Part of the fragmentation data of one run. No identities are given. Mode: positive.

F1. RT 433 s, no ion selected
m/z,abundance
840.479,19.95
817.508,13.85
816.544,28.98
813.593,15.19
812.497,33.96
794.483,21.47
789.496,17.35
788.466,34.18
767.554,45.12
766.489,87.11
740.457,27.88
737.554,15.17
681.354,27.12
680.458,100.00

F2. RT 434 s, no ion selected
m/z,abundance
840.475,18.14
816.511,38.01
814.492,16.28
813.495,19.12
812.509,33.47
794.542,19.13
788.524,37.11
768.442,18.92
767.502,40.09
766.483,100.00
741.516,18.64
740.479,38.67
681.451,30.10
680.380,93.31

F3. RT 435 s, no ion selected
m/z,abundance
840.470,20.36
816.485,43.53
815.467,15.03
813.437,16.78
812.474,40.01
794.534,24.45
789.472,19.34
788.418,44.46
768.514,19.86
767.498,48.27
766.483,91.80
740.501,32.18
681.333,32.89
680.375,100.00

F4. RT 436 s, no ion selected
m/z,abundance
816.508,45.17
814.507,17.27
813.495,19.13
812.478,32.42
794.570,17.07
789.485,20.35
788.492,36.89
768.548,18.79
767.491,28.76
766.509,100.00
741.490,15.83
740.518,31.40
681.342,37.28
680.373,98.19

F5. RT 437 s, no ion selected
m/z,abundance
840.484,25.61
816.487,37.33
814.531,19.64
813.523,18.81
812.517,24.68
794.538,26.66
788.408,31.40
782.492,58.06
768.499,17.85
767.502,49.68
766.563,88.82
740.474,36.33
681.396,37.30
680.389,100.00

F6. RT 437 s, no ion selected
m/z,abundance
840.507,15.62
816.514,32.91
814.575,17.44
813.463,15.00
812.484,27.17
794.533,18.52
789.556,20.00
788.500,31.74
767.489,39.16
766.500,81.05
741.479,14.42
740.566,36.38
681.448,25.76
680.461,100.00

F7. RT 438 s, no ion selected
m/z,abundance
840.454,17.60
816.551,36.84
814.428,22.75
813.449,19.60
812.421,52.54
794.564,20.14
789.491,20.13
788.474,37.99
768.542,16.82
767.453,38.11
766.496,98.49
740.455,44.19
681.421,43.99
680.377,100.00

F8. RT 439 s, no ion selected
m/z,abundance
840.522,16.60
817.540,17.52
816.526,29.27
813.493,16.60
812.585,32.32
794.549,21.85
789.422,17.02
788.437,41.55
767.449,38.16
766.498,89.84
741.492,14.51
740.498,32.91
681.398,30.35
680.379,100.00

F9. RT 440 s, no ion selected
m/z,abundance
840.607,15.67
817.521,19.86
816.559,33.08
814.437,19.62
812.530,36.67
794.545,27.00
789.446,18.64
788.469,36.11
768.512,15.09
767.483,34.28
766.483,94.43
740.557,42.77
681.306,39.97
680.379,100.00

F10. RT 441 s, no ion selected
m/z,abundance
817.559,22.24
816.611,38.43
814.496,15.43
813.503,17.80
812.555,32.47
794.536,27.56
789.488,18.75
788.507,39.43
768.523,45.21
767.543,38.26
766.498,96.92
740.474,35.64
681.386,28.27
680.372,100.00

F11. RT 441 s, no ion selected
m/z,abundance
817.519,28.81
816.482,74.07
814.525,18.29
812.480,39.11
794.555,22.16
789.477,19.08
788.470,36.91
768.459,21.44
767.459,33.08
766.513,99.95
740.480,31.13
737.590,15.77
681.484,32.13
680.388,100.00

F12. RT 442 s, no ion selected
m/z,abundance
840.469,20.20
817.475,17.75
816.613,36.28
814.508,16.36
812.508,30.79
794.515,16.10
789.494,16.55
788.582,36.33
768.528,15.43
767.456,36.96
766.497,86.62
740.498,44.92
681.404,27.37
680.361,100.00

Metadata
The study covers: Homo sapiens, Mus musculus
Acquired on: TSQ Altis
Run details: chromatography: None (Direct infusion); material: Brain
Title: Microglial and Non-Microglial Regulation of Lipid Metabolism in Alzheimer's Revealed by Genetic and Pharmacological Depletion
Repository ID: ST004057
